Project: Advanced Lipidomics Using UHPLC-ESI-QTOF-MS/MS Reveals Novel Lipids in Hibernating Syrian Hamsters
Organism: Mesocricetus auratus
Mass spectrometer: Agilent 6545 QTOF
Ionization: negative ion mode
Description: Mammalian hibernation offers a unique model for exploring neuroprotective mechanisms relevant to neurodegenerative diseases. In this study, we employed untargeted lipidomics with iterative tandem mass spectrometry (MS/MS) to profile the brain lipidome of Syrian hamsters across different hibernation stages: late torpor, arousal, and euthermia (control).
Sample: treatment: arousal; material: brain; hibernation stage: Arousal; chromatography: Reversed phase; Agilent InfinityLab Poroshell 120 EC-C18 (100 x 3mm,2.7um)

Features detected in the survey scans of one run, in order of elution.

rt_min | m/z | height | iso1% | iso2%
0.17 | 469.027 | 9.4e2 | - | -
0.23 | 169.984 | 8.4e2 | - | -
0.24 | 102.974 | 9.6e2 | - | -
0.39 | 188.959 | 1.1e3 | - | -
0.40 | 469.007 | 7.8e2 | - | -
0.44 | 102.974 | 9.1e2 | - | -
0.49 | 469.026 | 8.3e2 | - | -
0.63 | 469.024 | 9.3e2 | - | -
0.64 | 281.248 | 2.6e3 | - | -
0.69 | 347.047 | 2.8e3 | - | -
0.69 | 429.051 | 1.8e3 | - | -
0.69 | 628.056 | 8.8e2 | - | -
0.69 | 613.139 | 2.5e3 | - | -
0.69 | 181.014 | 2.2e3 | - | -
0.69 | 186.040 | 2.1e3 | - | -
0.69 | 403.008 | 2.1e3 | - | -
0.69 | 284.088 | 2.0e3 | - | -
0.69 | 606.074 | 2.0e3 | - | -
0.69 | 367.029 | 1.4e3 | - | -
0.70 | 158.973 | 3.7e3 | - | -
0.70 | 121.029 | 3.5e3 | - | -
0.70 | 290.978 | 3.4e3 | - | -
0.70 | 423.033 | 2.0e3 | - | -
0.70 | 302.099 | 1.7e3 | - | -
0.70 | 607.173 | 1.3e3 | - | -
0.71 | 445.053 | 3.3e3 | - | -
0.71 | 207.015 | 2.8e3 | - | -
0.71 | 392.062 | 2.6e3 | - | -
0.71 | 560.140 | 1.6e3 | - | -
0.71 | 102.975 | 1.2e3 | - | -
0.71 | 377.135 | 1.1e3 | - | -
0.71 | 629.274 | 1.1e3 | - | -
0.71 | 241.082 | 1.0e3 | - | -
0.72 | 406.066 | 5.9e3 | - | -
0.72 | 290.088 | 5.7e3 | - | -
0.72 | 200.056 | 5.1e3 | - | -
0.72 | 333.059 | 4.3e3 | - | -
0.72 | 170.045 | 4.1e3 | - | -
0.72 | 330.045 | 3.8e3 | - | -
0.72 | 294.076 | 3.7e3 | - | -
0.72 | 441.065 | 3.6e3 | - | -
0.72 | 292.050 | 3.5e3 | - | -
0.72 | 235.039 | 3.5e3 | - | -
0.72 | 300.040 | 3.5e3 | - | -
0.72 | 254.033 | 3.4e3 | - | -
0.72 | 188.983 | 3.4e3 | - | -
0.72 | 173.082 | 3.3e3 | - | -
0.72 | 268.013 | 3.3e3 | - | -
0.72 | 612.189 | 3.1e3 | - | -
0.72 | 131.035 | 3.1e3 | - | -
0.72 | 156.030 | 3.1e3 | - | -
0.72 | 261.075 | 2.9e3 | - | -
0.72 | 196.028 | 2.9e3 | - | -
0.72 | 144.067 | 2.8e3 | - | -
0.72 | 439.049 | 2.7e3 | - | -
0.72 | 324.093 | 2.7e3 | - | -
0.72 | 106.981 | 2.7e3 | - | -
0.72 | 163.023 | 2.6e3 | - | -
0.72 | 226.035 | 2.6e3 | - | -
0.72 | 315.080 | 2.6e3 | - | -
0.72 | 116.035 | 2.4e3 | - | -
0.72 | 283.067 | 2.4e3 | - | -
0.72 | 545.107 | 2.3e3 | - | -
0.72 | 250.056 | 2.2e3 | - | -
0.72 | 149.987 | 2.2e3 | - | -
0.72 | 415.067 | 2.1e3 | - | -
0.72 | 182.012 | 2.0e3 | - | -
0.72 | 142.051 | 1.9e3 | - | -
0.72 | 251.056 | 1.9e3 | - | -
0.72 | 224.023 | 1.8e3 | - | -
0.72 | 230.103 | 1.8e3 | - | -
0.72 | 207.028 | 1.8e3 | - | -
0.72 | 274.104 | 1.7e3 | - | -
0.72 | 126.056 | 1.7e3 | - | -
0.72 | 334.022 | 1.7e3 | - | -
0.72 | 194.012 | 1.6e3 | - | -
0.72 | 374.221 | 1.6e3 | - | -
0.72 | 1043.971 | 1.6e3 | - | -
0.72 | 159.066 | 1.6e3 | - | -
0.72 | 294.046 | 1.5e3 | - | -
0.72 | 287.077 | 1.5e3 | - | -
0.72 | 129.066 | 1.4e3 | - | -
0.72 | 270.028 | 1.3e3 | - | -
0.72 | 246.989 | 1.3e3 | - | -
0.72 | 265.997 | 1.3e3 | - | -
0.72 | 411.054 | 1.2e3 | - | -
0.72 | 382.098 | 1.2e3 | - | -
0.72 | 158.046 | 1.2e3 | - | -
0.72 | 238.040 | 1.1e3 | - | -
0.72 | 244.046 | 1.1e3 | - | -
0.72 | 232.082 | 1.1e3 | - | -
0.72 | 317.098 | 1.0e3 | - | -
0.72 | 100.077 | 9.9e2 | - | -
0.72 | 202.072 | 9.6e2 | - | -
0.72 | 359.046 | 9.3e2 | - | -
0.72 | 381.043 | 9.2e2 | - | -
0.72 | 359.122 | 8.3e2 | - | -
0.73 | 195.811 | 6.2e3 | - | -
0.73 | 260.078 | 6.0e3 | - | -
0.73 | 1010.025 | 6.0e3 | - | -
0.73 | 126.019 | 5.9e3 | - | -
0.73 | 339.032 | 5.8e3 | - | -
0.73 | 136.892 | 5.8e3 | - | -
0.73 | 129.019 | 5.6e3 | - | -
0.73 | 228.999 | 5.1e3 | - | -
0.73 | 259.021 | 5.0e3 | - | -
0.73 | 160.841 | 4.8e3 | - | -
0.73 | 101.072 | 4.7e3 | - | -
0.73 | 220.046 | 4.3e3 | - | -
0.73 | 147.029 | 4.2e3 | - | -
0.73 | 144.030 | 3.8e3 | - | -
0.73 | 199.805 | 3.8e3 | - | -
0.73 | 189.040 | 3.7e3 | - | -
0.73 | 154.013 | 3.7e3 | - | -
0.73 | 218.067 | 3.1e3 | - | -
0.73 | 301.065 | 3.0e3 | - | -
0.73 | 182.046 | 2.8e3 | - | -
0.73 | 100.040 | 2.7e3 | - | -
0.73 | 158.939 | 2.7e3 | - | -
0.73 | 139.007 | 2.6e3 | - | -
0.73 | 164.986 | 2.6e3 | - | -
0.73 | 138.056 | 2.5e3 | - | -
0.73 | 160.062 | 2.4e3 | - | -
0.73 | 156.066 | 2.4e3 | - | -
0.73 | 175.024 | 2.2e3 | - | -
0.73 | 396.054 | 2.2e3 | - | -
0.73 | 145.014 | 2.2e3 | - | -
0.73 | 204.051 | 2.0e3 | - | -
0.73 | 132.867 | 2.0e3 | - | -
0.73 | 133.991 | 2.0e3 | - | -
0.73 | 199.072 | 1.9e3 | - | -
0.73 | 309.022 | 1.9e3 | - | -
0.73 | 287.050 | 1.9e3 | - | -
0.73 | 231.098 | 1.6e3 | - | -
0.73 | 230.067 | 1.6e3 | - | -
0.73 | 103.040 | 1.5e3 | - | -
0.73 | 207.065 | 1.5e3 | - | -
0.73 | 221.082 | 1.5e3 | - | -
0.73 | 275.090 | 1.4e3 | - | -
0.73 | 249.041 | 1.4e3 | - | -
0.73 | 110.024 | 1.4e3 | - | -
0.73 | 966.000 | 1.4e3 | - | -
0.73 | 109.040 | 1.3e3 | - | -
0.73 | 103.002 | 1.2e3 | - | -
0.73 | 223.025 | 1.2e3 | - | -
0.73 | 225.986 | 1.2e3 | - | -
0.73 | 258.062 | 1.2e3 | - | -
0.73 | 172.062 | 1.2e3 | - | -
0.73 | 222.045 | 1.1e3 | - | -
0.73 | 262.056 | 1.1e3 | - | -
0.73 | 171.067 | 1.0e3 | - | -
0.73 | 272.125 | 8.3e2 | - | -
0.73 | 101.061 | 8.1e2 | - | -
0.73 | 221.046 | 2.9e3 | - | -
0.73 | 215.102 | 1.2e3 | - | -
0.73 | 233.047 | 1.2e3 | - | -
0.73 | 235.061 | 1.1e3 | - | -
0.73 | 111.044 | 9.7e2 | - | -
0.73 | 186.113 | 7.7e2 | - | -
0.74 | 232.046 | 3.9e3 | - | -
0.74 | 160.897 | 3.8e3 | - | -
0.74 | 181.965 | 3.6e3 | - | -
0.74 | 220.853 | 2.6e3 | - | -
0.74 | 130.992 | 2.5e3 | - | -
0.74 | 253.091 | 2.4e3 | - | -
0.74 | 214.049 | 8.7e2 | - | -
0.75 | 1083.983 | 5.9e3 | 25 | -
0.75 | 101.024 | 5.6e3 | - | -
0.75 | 148.980 | 3.9e3 | - | -
0.75 | 171.028 | 3.7e3 | - | -
0.75 | 243.062 | 3.2e3 | - | -
0.75 | 239.076 | 3.2e3 | - | -
0.75 | 188.021 | 2.9e3 | - | -
0.75 | 203.020 | 2.5e3 | - | -
0.75 | 380.075 | 2.4e3 | - | -
0.75 | 209.067 | 2.2e3 | - | -
0.75 | 222.097 | 2.2e3 | - | -
0.75 | 244.985 | 2.0e3 | - | -
0.75 | 201.038 | 2.0e3 | - | -
0.75 | 101.002 | 1.8e3 | - | -
0.75 | 215.033 | 1.8e3 | - | -
0.75 | 205.017 | 1.3e3 | - | -
0.75 | 194.987 | 1.3e3 | - | -
0.75 | 236.018 | 1.2e3 | - | -
0.75 | 220.082 | 1.1e3 | - | -
0.75 | 342.958 | 1.1e3 | - | -
0.75 | 115.040 | 9.5e2 | - | -
0.75 | 340.958 | 8.8e2 | - | -
0.75 | 370.970 | 7.7e2 | - | -
0.76 | 113.024 | 4.5e3 | - | -
0.76 | 227.065 | 4.5e3 | - | -
0.76 | 1085.893 | 4.3e3 | 34 | 18
0.76 | 269.087 | 3.7e3 | - | -
0.76 | 356.115 | 3.1e3 | - | -
0.76 | 108.902 | 3.0e3 | - | -
0.76 | 184.059 | 3.0e3 | - | -
0.76 | 183.005 | 2.4e3 | - | -
0.76 | 305.022 | 1.9e3 | - | -
0.76 | 180.989 | 1.9e3 | - | -
0.76 | 206.010 | 1.9e3 | - | -
0.76 | 242.076 | 1.8e3 | - | -
0.76 | 310.117 | 1.7e3 | - | -
0.76 | 283.114 | 1.5e3 | - | -
0.76 | 197.020 | 1.3e3 | - | -
0.76 | 213.015 | 1.2e3 | - | -
0.76 | 277.060 | 1.2e3 | - | -
0.76 | 266.089 | 1.1e3 | - | -
0.76 | 308.032 | 1.0e3 | - | -
0.76 | 234.019 | 1.0e3 | - | -
0.76 | 251.990 | 1.0e3 | - | -
0.77 | 223.020 | 3.4e3 | - | -
0.77 | 230.986 | 2.3e3 | - | -
0.77 | 228.039 | 2.3e3 | - | -
0.77 | 325.125 | 1.9e3 | - | -
0.77 | 139.984 | 1.9e3 | - | -
0.77 | 320.997 | 1.9e3 | - | -
0.77 | 336.971 | 1.6e3 | - | -
0.77 | 184.002 | 1.4e3 | - | -
0.77 | 243.039 | 1.4e3 | - | -
0.77 | 418.974 | 1.4e3 | - | -
0.77 | 169.985 | 1.3e3 | - | -
0.77 | 402.999 | 1.3e3 | - | -
0.77 | 196.060 | 1.1e3 | - | -
0.77 | 131.071 | 1.1e3 | - | -
0.77 | 263.096 | 9.8e2 | - | -
0.77 | 200.032 | 9.6e2 | - | -
0.77 | 1062.017 | 9.3e2 | - | -
0.77 | 205.942 | 7.7e2 | - | -
0.78 | 172.025 | 5.6e3 | - | -
0.78 | 451.328 | 2.7e3 | 29 | -
0.78 | 298.114 | 1.8e3 | - | -
0.78 | 238.994 | 1.3e3 | - | -
0.78 | 228.160 | 1.1e3 | - | -
0.78 | 314.088 | 1.1e3 | - | -
0.78 | 396.126 | 9.5e2 | - | -
0.78 | 329.089 | 7.9e2 | - | -
0.78 | 122.025 | 2.9e3 | - | -
0.78 | 209.104 | 2.2e3 | - | -
0.78 | 107.036 | 2.1e3 | - | -
0.78 | 164.039 | 2.0e3 | - | -
0.78 | 228.065 | 1.2e3 | - | -
0.78 | 212.031 | 9.0e2 | - | -
0.79 | 277.073 | 2.0e3 | - | -
0.79 | 117.036 | 1.6e3 | - | -
0.79 | 212.090 | 1.5e3 | - | -
0.79 | 207.047 | 9.3e2 | - | -
0.79 | 133.065 | 8.9e2 | - | -
0.79 | 256.165 | 7.7e2 | - | -
0.79 | 161.994 | 7.7e2 | - | -
0.80 | 205.051 | 3.3e3 | - | -
0.80 | 280.982 | 2.5e3 | - | -
0.80 | 169.087 | 2.4e3 | 19 | -
0.80 | 166.051 | 1.6e3 | - | -
0.80 | 310.151 | 1.3e3 | - | -
0.80 | 176.013 | 1.0e3 | - | -
0.80 | 225.057 | 9.9e2 | - | -
0.80 | 204.056 | 9.5e2 | - | -
0.80 | 197.118 | 9.2e2 | - | -
0.80 | 146.965 | 8.5e2 | - | -
0.81 | 171.102 | 4.7e3 | 15 | -
0.81 | 125.097 | 3.1e3 | - | -
0.81 | 114.024 | 2.1e3 | - | -
0.81 | 188.036 | 1.6e3 | - | -
0.81 | 161.060 | 1.4e3 | - | -
0.81 | 203.081 | 1.4e3 | - | -
0.81 | 165.054 | 1.3e3 | - | -
0.81 | 187.976 | 1.2e3 | - | -
0.81 | 109.009 | 1.1e3 | - | -
0.81 | 187.049 | 1.0e3 | - | -
0.81 | 313.113 | 9.6e2 | - | -
0.81 | 249.113 | 8.2e2 | - | -
0.81 | 253.058 | 7.8e2 | - | -
0.82 | 148.041 | 6.1e3 | - | -
0.82 | 172.039 | 3.2e3 | - | -
0.82 | 330.979 | 2.5e3 | - | -
0.82 | 276.067 | 2.4e3 | - | -
0.82 | 201.113 | 2.3e3 | - | -
0.82 | 147.045 | 2.1e3 | - | -
0.82 | 208.979 | 1.8e3 | - | -
0.82 | 159.102 | 1.6e3 | - | -
0.82 | 262.050 | 1.6e3 | - | -
0.82 | 233.081 | 1.1e3 | - | -
0.82 | 192.989 | 9.8e2 | - | -
0.82 | 166.972 | 9.4e2 | - | -
0.82 | 245.076 | 9.3e2 | - | -
0.82 | 268.036 | 8.9e2 | - | -
0.82 | 393.228 | 8.8e2 | - | -
0.82 | 344.134 | 8.3e2 | - | -
0.82 | 286.102 | 8.2e2 | - | -
0.82 | 139.113 | 7.8e2 | - | -
0.83 | 253.082 | 3.0e3 | - | -
0.83 | 167.970 | 2.7e3 | - | -
0.83 | 188.972 | 2.3e3 | - | -
0.83 | 269.033 | 1.6e3 | - | -
0.83 | 183.102 | 1.4e3 | - | -
0.83 | 200.129 | 1.3e3 | - | -
0.83 | 108.045 | 9.8e2 | - | -
0.83 | 154.087 | 9.8e2 | - | -
0.83 | 272.087 | 9.7e2 | - | -
0.83 | 191.033 | 9.6e2 | - | -
0.83 | 127.113 | 9.5e2 | - | -
0.83 | 235.097 | 9.2e2 | - | -
0.83 | 214.058 | 8.6e2 | - | -
0.83 | 232.053 | 8.5e2 | - | -
0.83 | 209.155 | 8.4e2 | - | -
0.83 | 288.059 | 7.8e2 | - | -
0.83 | 225.161 | 5.7e3 | 19 | -
0.83 | 121.029 | 5.7e3 | - | -
0.83 | 146.024 | 2.7e3 | - | -
0.83 | 195.042 | 2.0e3 | - | -
0.83 | 380.976 | 1.9e3 | - | -
0.83 | 233.052 | 1.9e3 | - | -
0.83 | 185.118 | 1.4e3 | - | -
0.83 | 177.015 | 1.2e3 | - | -
0.83 | 206.043 | 1.1e3 | - | -
0.83 | 161.043 | 1.1e3 | - | -
0.83 | 219.066 | 1.1e3 | - | -
0.83 | 215.128 | 9.5e2 | - | -
0.83 | 254.085 | 9.4e2 | - | -
0.83 | 150.020 | 9.2e2 | - | -
0.83 | 253.144 | 8.1e2 | - | -
0.84 | 177.055 | 4.3e3 | - | -
0.84 | 231.076 | 3.1e3 | - | -
0.84 | 173.118 | 2.7e3 | - | -
0.84 | 377.232 | 2.7e3 | 19 | -
0.84 | 191.071 | 2.0e3 | - | -
0.84 | 369.228 | 1.4e3 | - | -
0.84 | 205.086 | 1.4e3 | - | -
0.84 | 375.219 | 1.3e3 | - | -
0.84 | 207.999 | 1.3e3 | - | -
0.84 | 131.045 | 1.1e3 | - | -
0.84 | 199.133 | 1.1e3 | - | -
0.84 | 385.165 | 1.1e3 | - | -
0.84 | 217.086 | 9.9e2 | - | -
0.84 | 405.134 | 9.1e2 | - | -
0.84 | 329.233 | 8.4e2 | - | -
0.85 | 193.088 | 5.4e3 | - | -
0.85 | 165.040 | 2.5e3 | - | -
0.85 | 325.143 | 1.9e3 | - | -
0.85 | 163.076 | 1.8e3 | - | -
0.85 | 270.207 | 1.2e3 | - | -
0.85 | 333.078 | 1.0e3 | - | -
0.85 | 247.097 | 9.6e2 | - | -
0.85 | 421.164 | 8.1e2 | - | -
0.86 | 149.061 | 2.9e3 | - | -
0.86 | 430.972 | 1.8e3 | - | -
0.86 | 177.092 | 1.5e3 | - | -
0.86 | 323.129 | 1.4e3 | - | -
0.86 | 249.026 | 1.3e3 | - | -
0.86 | 494.969 | 8.7e2 | - | -
0.86 | 213.151 | 8.4e2 | - | -
0.87 | 214.145 | 5.4e3 | - | -
0.87 | 353.233 | 2.7e3 | 31 | -
0.87 | 192.026 | 2.2e3 | - | -
0.87 | 487.305 | 1.5e3 | - | -
0.87 | 321.114 | 1.1e3 | - | -
0.87 | 229.145 | 1.1e3 | - | -
0.87 | 265.146 | 8.1e2 | - | -
0.88 | 168.102 | 3.2e3 | - | -
0.88 | 187.133 | 2.8e3 | - | -
0.88 | 198.113 | 1.7e3 | - | -
0.88 | 273.112 | 1.5e3 | - | -
0.88 | 285.205 | 1.2e3 | - | -
0.88 | 337.144 | 1.1e3 | - | -
0.88 | 111.081 | 9.3e2 | - | -
0.88 | 309.171 | 8.8e2 | - | -
0.88 | 155.071 | 7.8e2 | - | -
0.88 | 207.103 | 1.4e3 | - | -
0.88 | 101.934 | 1.0e3 | - | -
0.89 | 165.978 | 3.3e3 | - | -
0.89 | 351.218 | 1.7e3 | 29 | -
0.89 | 236.105 | 1.7e3 | - | -
0.89 | 221.154 | 1.5e3 | - | -
0.89 | 257.081 | 1.2e3 | - | -
0.89 | 195.050 | 1.0e3 | - | -
0.89 | 376.219 | 8.4e2 | - | -
0.89 | 239.164 | 7.7e2 | - | -
0.90 | 426.966 | 1.7e3 | - | -
0.90 | 211.134 | 1.2e3 | - | -
0.90 | 386.026 | 1.1e3 | - | -
0.90 | 480.969 | 1.0e3 | - | -
0.90 | 368.976 | 1.0e3 | - | -
0.90 | 333.207 | 7.7e2 | - | -
0.91 | 213.055 | 5.1e3 | 17 | -
0.91 | 165.055 | 2.5e3 | - | -
0.91 | 168.042 | 1.2e3 | - | -
0.91 | 158.975 | 9.6e2 | - | -
0.91 | 153.092 | 7.8e2 | - | -
0.92 | 239.128 | 8.9e2 | - | -
0.93 | 409.107 | 2.6e3 | - | -
0.93 | 213.149 | 1.1e3 | - | -
0.93 | 197.060 | 1.0e3 | - | -
0.93 | 151.995 | 2.6e3 | - | -
0.93 | 368.092 | 1.0e3 | - | -
0.93 | 185.060 | 9.3e2 | - | -
0.93 | 537.344 | 8.4e2 | - | -
0.94 | 152.034 | 1.8e3 | - | -
0.94 | 317.081 | 1.3e3 | 24 | -
0.95 | 255.196 | 1.1e3 | - | -
0.95 | 241.180 | 9.0e2 | - | -
